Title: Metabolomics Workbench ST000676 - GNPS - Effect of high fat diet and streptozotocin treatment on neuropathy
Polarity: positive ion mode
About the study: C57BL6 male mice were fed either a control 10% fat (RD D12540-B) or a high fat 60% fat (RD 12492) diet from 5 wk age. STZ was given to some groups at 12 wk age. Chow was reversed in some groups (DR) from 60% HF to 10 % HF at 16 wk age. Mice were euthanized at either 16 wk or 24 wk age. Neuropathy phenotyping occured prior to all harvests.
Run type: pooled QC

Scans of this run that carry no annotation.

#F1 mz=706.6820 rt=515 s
706.6814; 100
409.3313; 10
407.3185; 9
59.0619; 8
601.5157; 7
489.3944; 4
689.5666; 4
411.3454; 4
435.3410; 2
601.5439; 2
517.4355; 2
630.6207; 2
435.3582; 2
573.4924; 2
671.5591; 2
491.4298; 2
517.4130; 1
545.4528; 1

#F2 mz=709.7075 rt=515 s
709.7066; 100
664.4559; 33
608.4021; 16
552.3345; 15
608.3818; 15
664.4913; 13
410.3433; 10
88.1151; 8
632.6036; 7
622.6280; 6
60.0605; 5
664.4159; 5
59.0620; 4
607.3807; 4
692.5256; 3
604.6237; 3
496.3121; 3
488.4325; 3

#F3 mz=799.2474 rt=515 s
799.2526; 100
184.0714; 8
59.0632; 6
782.5586; 6
392.2839; 5
392.3009; 2
391.3015; 2
781.6684; 2
391.2826; 1
137.0694; 1
264.2697; 1
59.0763; 1
505.7915; 1

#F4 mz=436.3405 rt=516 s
391.2862; 100
436.3372; 95
149.0244; 76
167.0359; 17
279.1650; 15
261.0398; 7
71.0873; 4

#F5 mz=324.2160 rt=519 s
324.2184; 100
279.1601; 60
149.0233; 57
205.0874; 23
279.1841; 2
101.0612; 1

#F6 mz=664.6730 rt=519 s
608.3980; 100
646.6379; 76
496.2679; 61
664.6664; 57
552.3288; 46
495.2637; 20
440.2121; 15
552.3544; 15
279.2867; 14
551.3311; 12
629.5593; 10
278.2823; 10
439.2049; 8
607.3824; 8
551.3074; 8
629.5308; 8
59.0635; 7
628.6279; 5

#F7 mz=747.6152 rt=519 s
747.6121; 100
630.6125; 14
184.0781; 9
370.3645; 6
370.3423; 3
59.0611; 3
59.0704; 1

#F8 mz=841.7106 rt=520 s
841.7094; 100
184.0731; 10
782.6335; 5
782.5856; 3
658.6385; 2
781.6339; 2
823.7393; 1
839.0092; 1
783.5845; 1
657.6206; 1
823.6969; 1

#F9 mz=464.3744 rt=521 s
464.3685; 100
74.0986; 78
434.3301; 23
286.9721; 8
434.8351; 5
434.3556; 5
88.1139; 5

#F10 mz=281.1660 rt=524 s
151.0279; 100
150.0268; 58
149.0228; 43
281.1672; 16
207.0934; 12
206.0886; 9
205.0854; 3
121.0285; 3
123.0359; 2
122.0315; 2

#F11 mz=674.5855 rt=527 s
657.5589; 100

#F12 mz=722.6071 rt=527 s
369.3508; 100
722.6009; 48
687.5758; 17
705.4841; 14
705.5118; 11
371.3599; 7
705.6014; 6
705.5455; 5
319.2308; 5
59.0623; 5
243.2107; 4
607.5807; 3
161.1338; 3
217.1891; 3
669.5810; 3
663.4363; 3
635.5565; 2
273.2560; 2
